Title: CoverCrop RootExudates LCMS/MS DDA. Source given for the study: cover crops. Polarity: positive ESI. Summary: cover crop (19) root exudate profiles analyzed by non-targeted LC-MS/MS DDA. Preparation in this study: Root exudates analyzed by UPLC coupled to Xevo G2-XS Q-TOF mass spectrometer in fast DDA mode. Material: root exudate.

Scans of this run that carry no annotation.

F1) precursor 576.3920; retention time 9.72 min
peak_mz = [89.0594, 131.0725, 133.0833, 133.0902, 165.0863, 165.0940, 167.1066, 175.0999, 177.1048, 177.1155, 191.1104, 209.1210, 221.1370, 233.1920, 253.1443, 277.2177, 278.2147, 293.1824, 412.3285, 425.7076, 464.4660, 494.2756, 520.2866, 542.3394, 543.3454, 559.3763, 559.4036, 576.3934]
abundance = [0.34, 0.14, 0.52, 0.48, 0.23, 0.36, 0.13, 0.16, 0.13, 0.48, 0.15, 0.22, 0.20, 0.48, 0.14, 1.00, 0.19, 0.11, 0.12, 0.11, 0.19, 0.11, 0.11, 0.21, 0.30, 0.30, 0.23, 0.11]

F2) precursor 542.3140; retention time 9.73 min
peak_mz = [542.3342]
abundance = [1.00]

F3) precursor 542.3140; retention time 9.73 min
peak_mz = [542.2782, 542.3349]
abundance = [0.01, 1.00]

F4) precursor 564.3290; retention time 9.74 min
peak_mz = [133.0855]
abundance = [1.00]

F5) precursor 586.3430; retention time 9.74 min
peak_mz = [89.0648]
abundance = [1.00]

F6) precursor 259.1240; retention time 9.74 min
peak_mz = [68.9913, 69.0028, 69.0674, 81.0745, 95.0476, 97.1070, 111.0078, 121.1043, 133.1109, 134.0925, 135.0799, 136.9282, 141.0758, 141.9832, 143.0707, 145.1074, 156.0926, 159.0167, 161.1043, 202.0753, 204.0927, 217.0959, 230.1167, 231.1143, 244.0903, 244.1132, 245.1233, 259.1258]
abundance = [0.08, 0.23, 0.16, 0.09, 0.08, 0.20, 0.24, 0.09, 0.13, 0.08, 0.09, 0.11, 0.09, 0.08, 0.08, 0.08, 0.12, 0.13, 0.17, 0.12, 0.11, 0.11, 0.29, 0.12, 0.12, 0.10, 1.00, 0.32]

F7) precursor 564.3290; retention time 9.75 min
peak_mz = [89.0592, 133.0860, 466.3890]
abundance = [0.45, 1.00, 0.51]

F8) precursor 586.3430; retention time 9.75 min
peak_mz = [133.0905]
abundance = [1.00]

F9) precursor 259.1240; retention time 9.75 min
peak_mz = [83.0840, 87.0096, 97.9664, 101.0408, 111.0068, 111.0129, 111.0540, 113.0984, 119.0845, 128.0699, 129.0145, 135.9880, 136.9300, 137.0863, 159.0801, 175.1169, 176.1554, 189.0349, 202.0798, 217.0492, 217.1038, 228.0904, 230.1022, 244.0801, 244.0955, 244.1171, 245.1142, 245.1235]
abundance = [0.16, 0.13, 0.09, 0.09, 0.17, 0.18, 0.14, 0.10, 0.10, 0.11, 0.22, 0.10, 0.14, 0.11, 0.11, 0.09, 0.13, 0.10, 0.14, 0.17, 0.10, 0.09, 0.15, 0.17, 0.10, 0.42, 0.50, 1.00]

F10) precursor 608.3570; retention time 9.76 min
peak_mz = [608.3039, 608.3725]
abundance = [0.01, 1.00]

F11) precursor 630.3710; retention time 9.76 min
peak_mz = [630.3096, 630.3864, 630.4818]
abundance = [0.01, 1.00, 0.01]

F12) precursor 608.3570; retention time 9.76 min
peak_mz = [133.0905, 362.8584]
abundance = [1.00, 0.96]

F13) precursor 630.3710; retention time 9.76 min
peak_mz = [630.3014, 630.3214, 630.3873]
abundance = [0.02, 0.01, 1.00]

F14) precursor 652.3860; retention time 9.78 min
peak_mz = [89.0590, 102.0710, 133.0841, 371.1463, 534.9907, 555.7977]
abundance = [0.62, 0.86, 1.00, 0.58, 0.63, 0.76]

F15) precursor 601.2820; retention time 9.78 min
peak_mz = [110.0339, 123.0423, 210.0862, 211.0854, 309.1336, 311.1465, 315.1609, 397.1814, 438.3033, 501.2484]
abundance = [0.22, 0.08, 1.00, 0.04, 0.22, 0.04, 0.06, 0.05, 0.09, 0.11]

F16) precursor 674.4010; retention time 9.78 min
peak_mz = [102.0647, 133.0856, 205.0963, 333.7153, 417.2357, 422.0134, 510.3696, 592.3828, 639.3784]
abundance = [0.40, 0.56, 0.31, 0.53, 0.48, 0.39, 0.92, 1.00, 0.32]

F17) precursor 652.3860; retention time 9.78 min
peak_mz = [155.0969, 177.1098, 212.1202, 234.0764, 249.1254, 278.1202, 355.6991, 371.1623, 398.1617, 431.2596, 434.2935, 436.9161, 458.2809, 522.1448, 525.8107, 559.3562, 605.2981, 605.4182]
abundance = [1.00, 0.51, 0.57, 0.43, 0.45, 0.54, 0.42, 0.46, 0.52, 0.42, 0.36, 0.37, 0.66, 0.35, 0.40, 0.63, 0.73, 0.69]

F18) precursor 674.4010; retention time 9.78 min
peak_mz = [121.1103, 123.0882, 133.0802, 155.0759, 177.1129, 221.1398, 229.0934, 251.1568, 337.1702, 411.2261, 443.2742, 463.0641, 485.2771, 487.2947, 488.2334, 491.2704, 502.5326, 510.3493, 516.9783, 523.2906, 552.7773, 558.3328, 560.0085, 614.2628]
abundance = [0.56, 0.45, 0.47, 0.33, 0.62, 0.41, 0.34, 0.48, 0.60, 0.39, 0.34, 0.38, 0.52, 0.96, 0.34, 0.35, 0.33, 1.00, 0.65, 0.35, 0.41, 0.69, 0.51, 0.36]

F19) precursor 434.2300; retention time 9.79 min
peak_mz = [95.0864, 111.0877, 121.1015, 124.1208, 125.0940, 149.0965, 150.0682, 172.1186, 173.1200, 214.1514, 226.1619, 269.2996, 270.1120, 270.2226, 278.1419, 278.1577, 279.1463, 297.1489, 303.2685, 315.6764, 329.1160, 352.1852, 353.2042, 374.2585, 375.2040, 393.2517, 394.1427, 394.2312]
abundance = [0.22, 0.53, 0.23, 0.33, 0.27, 0.24, 0.34, 0.27, 0.32, 0.22, 0.28, 0.23, 0.53, 1.00, 0.24, 0.52, 0.35, 0.59, 0.24, 0.25, 0.27, 0.23, 0.25, 0.25, 0.25, 0.48, 0.30, 0.92]

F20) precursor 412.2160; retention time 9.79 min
peak_mz = [109.0991, 131.0906, 201.1673, 215.1848, 241.1239, 248.1538, 289.1205, 311.3003, 330.2601, 331.1681, 371.1634, 372.1709, 396.4539]
abundance = [0.06, 0.09, 0.05, 0.06, 0.07, 0.04, 0.13, 0.10, 0.05, 0.06, 1.00, 0.23, 0.05]

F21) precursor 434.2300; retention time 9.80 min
peak_mz = [110.8694, 119.0883, 127.0831, 176.0615, 181.1572, 191.1151, 193.1600, 235.2428, 252.2696, 261.1312, 262.1480, 263.1521, 270.1313, 273.1476, 273.7413, 274.0959, 288.2701, 302.2651, 304.1940, 310.1424, 311.1058, 331.1746, 334.2678, 377.2516, 386.2365, 393.1417, 393.2316, 419.2198]
abundance = [0.33, 0.53, 1.00, 0.32, 0.54, 0.36, 0.45, 0.37, 0.37, 0.33, 0.33, 0.45, 0.46, 0.41, 0.79, 0.40, 0.54, 0.40, 0.47, 0.35, 0.45, 0.68, 0.56, 0.36, 0.40, 0.44, 0.76, 0.33]

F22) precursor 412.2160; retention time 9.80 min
peak_mz = [91.0553, 144.0921, 149.0225, 154.0250, 248.1437, 275.1228, 289.1149, 302.1936, 311.2991, 323.2901, 330.2308, 331.2139, 338.2997, 347.1415, 371.1425, 371.1646, 371.4236, 372.1517, 372.1665]
abundance = [0.05, 0.04, 0.05, 0.04, 0.06, 0.05, 0.13, 0.05, 0.11, 0.05, 0.06, 0.06, 0.05, 0.05, 0.12, 1.00, 0.05, 0.07, 0.30]

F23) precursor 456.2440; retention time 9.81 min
peak_mz = [107.0923, 109.0637, 145.0944, 210.9052, 217.0449, 223.1080, 239.1165, 245.1463, 261.1111, 272.1615, 277.1822, 285.1868, 296.1615, 312.2204, 313.1867, 314.7507, 315.2035, 319.8990, 340.1935, 344.2185, 359.8813, 374.1179, 374.1644, 377.2659, 415.1565, 415.1963, 415.2151, 439.2416]
abundance = [0.56, 0.52, 0.56, 0.50, 0.48, 0.90, 0.48, 0.90, 0.62, 1.00, 0.50, 0.50, 0.78, 0.50, 0.56, 0.80, 0.66, 0.48, 0.72, 0.58, 0.56, 0.50, 0.76, 0.48, 0.50, 1.00, 0.82, 0.54]

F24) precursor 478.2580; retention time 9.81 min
peak_mz = [122.0703, 194.1197, 195.0252, 207.1777, 212.1154, 233.0837, 245.1105, 270.1581, 273.1550, 279.1677, 287.1507, 301.0809, 305.2540, 313.0869, 314.2452, 314.2675, 345.2160, 348.2323, 350.1905, 353.1880, 361.1864, 362.9433, 371.1733, 379.2799, 386.2374, 428.1577, 438.2365, 460.3156]
abundance = [0.31, 0.48, 0.25, 0.30, 0.23, 0.27, 0.22, 0.20, 0.34, 0.30, 0.34, 0.30, 0.50, 0.38, 0.26, 1.00, 0.22, 0.22, 0.52, 0.20, 0.20, 0.20, 0.23, 0.36, 0.20, 0.20, 0.21, 0.26]

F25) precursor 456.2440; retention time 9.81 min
peak_mz = [135.0513, 151.0393, 155.0724, 155.1181, 165.1013, 169.0821, 203.1081, 205.1401, 213.1097, 243.1056, 255.1742, 266.1539, 269.1161, 304.1478, 319.2110, 321.1340, 327.2371, 337.3161, 359.3115, 373.0336, 374.1651, 375.3120, 393.0592, 397.2068, 411.0880, 415.2490, 434.7636, 441.3181]
abundance = [0.29, 0.28, 0.36, 0.30, 0.33, 0.40, 0.33, 0.50, 0.30, 0.27, 0.27, 0.52, 0.44, 0.50, 1.00, 0.27, 0.32, 0.44, 0.49, 0.27, 0.41, 0.30, 0.28, 0.31, 0.63, 0.30, 0.29, 0.37]

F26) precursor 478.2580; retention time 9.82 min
peak_mz = [131.0911, 133.0899, 139.0947, 145.0974, 161.1415, 175.0966, 184.0792, 199.1435, 209.1279, 229.1200, 230.0816, 232.1293, 238.1137, 239.1939, 257.0995, 259.1914, 275.0717, 291.1085, 314.2889, 329.2121, 367.1287, 372.2454, 388.2388, 415.2122, 418.3865, 431.2632, 433.2740, 437.3102]
abundance = [0.31, 0.29, 0.32, 0.31, 0.25, 0.52, 0.25, 0.31, 0.69, 0.45, 0.28, 0.24, 0.34, 0.42, 0.25, 0.25, 0.24, 0.43, 1.00, 0.24, 0.29, 0.24, 0.24, 0.51, 0.29, 0.28, 0.27, 0.44]

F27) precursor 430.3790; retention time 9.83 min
peak_mz = [184.2065, 266.2849, 267.2880]
abundance = [0.10, 1.00, 0.17]

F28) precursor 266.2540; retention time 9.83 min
peak_mz = [69.0742, 81.0699, 83.0868, 95.0865, 97.1039, 98.9854, 155.0910, 169.1042, 183.0905, 184.1656, 184.1746, 184.2067, 185.2132, 192.0988, 198.1074, 207.0400, 207.1142, 224.1220, 225.1296, 236.1076, 237.1160, 238.1273, 266.2509]
abundance = [0.15, 0.06, 0.07, 0.04, 0.06, 0.24, 0.05, 0.05, 0.04, 0.06, 0.06, 1.00, 0.19, 0.05, 0.06, 0.14, 0.06, 0.04, 0.05, 0.04, 0.05, 0.04, 0.91]

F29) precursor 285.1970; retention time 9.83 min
peak_mz = [81.0690, 83.0892, 95.0855, 95.0920, 97.1032, 105.0391, 105.0709, 109.0963, 109.1020, 123.1246, 133.0638, 151.1486, 170.1040, 172.1099, 200.1102, 213.1533, 214.1600, 224.8828, 227.1698, 229.1422, 242.0933, 243.0908, 244.1472, 250.9707, 256.1180, 267.1741, 267.1963, 271.1443]
abundance = [0.66, 0.20, 0.68, 0.24, 1.00, 0.24, 0.46, 0.27, 0.52, 0.20, 0.20, 0.20, 0.23, 0.21, 0.27, 0.47, 0.44, 0.27, 0.27, 0.24, 0.31, 0.23, 0.25, 0.29, 0.21, 0.30, 0.25, 0.43]

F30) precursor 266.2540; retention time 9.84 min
peak_mz = [83.0846, 97.1040, 98.9876, 99.0443, 124.1147, 126.0975, 155.0841, 165.0791, 165.9870, 179.0846, 184.1621, 184.1741, 184.2069, 185.2157, 192.0917, 192.9962, 207.0359, 209.0918, 210.0431, 210.1286, 220.0814, 223.1334, 227.0826, 237.1491, 249.1818, 251.1304, 252.1551, 266.2505]
abundance = [0.06, 0.05, 0.11, 0.05, 0.04, 0.07, 0.13, 0.05, 0.05, 0.04, 0.04, 0.22, 0.74, 0.08, 0.06, 0.08, 0.10, 0.06, 0.11, 0.05, 0.04, 0.08, 0.05, 0.05, 0.06, 0.05, 0.06, 1.00]
